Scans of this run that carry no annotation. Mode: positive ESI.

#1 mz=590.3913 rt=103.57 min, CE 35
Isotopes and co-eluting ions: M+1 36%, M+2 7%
mz,intensity
275.1036,24
441.3777,100
498.7246,4
514.5971,3
572.5573,4
573.2974,5

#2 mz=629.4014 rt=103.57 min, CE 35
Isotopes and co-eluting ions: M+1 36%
mz,intensity
275.0845,29
441.3546,100
558.8373,21
611.4722,10

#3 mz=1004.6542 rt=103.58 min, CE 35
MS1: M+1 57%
mz,intensity
504.6736,9
532.4935,11
546.5835,16
597.7097,10
598.4674,20
604.8650,10
614.2173,53
615.3995,59
616.5533,100
636.5212,10
671.7463,10
685.4487,12
698.1441,13
749.6386,9
776.2129,14
833.6989,11
868.1152,10
917.3417,73
937.8453,23
959.9509,13
969.7727,13
987.5090,78

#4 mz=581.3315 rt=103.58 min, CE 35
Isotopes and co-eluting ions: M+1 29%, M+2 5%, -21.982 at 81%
mz,intensity
463.3615,100
464.4267,4

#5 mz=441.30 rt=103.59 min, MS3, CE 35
mz,intensity
174.9843,8
285.3671,4
341.3855,100

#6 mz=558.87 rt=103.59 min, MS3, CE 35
mz,intensity
239.9201,100
541.3148,77

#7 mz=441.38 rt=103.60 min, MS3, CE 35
mz,intensity
174.7934,4
341.2982,100

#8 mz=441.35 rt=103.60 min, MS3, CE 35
mz,intensity
175.1198,11
267.1422,4
285.4002,4
341.3825,100

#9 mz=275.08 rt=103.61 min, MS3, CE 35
mz,intensity
157.0227,3
175.0736,100
229.0937,22
256.9858,57

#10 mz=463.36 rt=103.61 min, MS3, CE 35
mz,intensity
141.1339,100
363.5545,37

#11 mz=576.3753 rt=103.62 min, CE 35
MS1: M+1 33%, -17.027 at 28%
mz,intensity
275.0910,27
441.3104,100
558.8273,22

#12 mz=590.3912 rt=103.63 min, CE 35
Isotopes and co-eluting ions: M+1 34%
mz,intensity
275.1856,21
441.4308,100
541.1753,5
558.6929,6
571.6163,5

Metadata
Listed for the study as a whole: food metagenome, blank sample
Acquired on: LTQ-FT (Thermo Fisher Scientific)
Sample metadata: food: Bread; organism: food metagenome
Title: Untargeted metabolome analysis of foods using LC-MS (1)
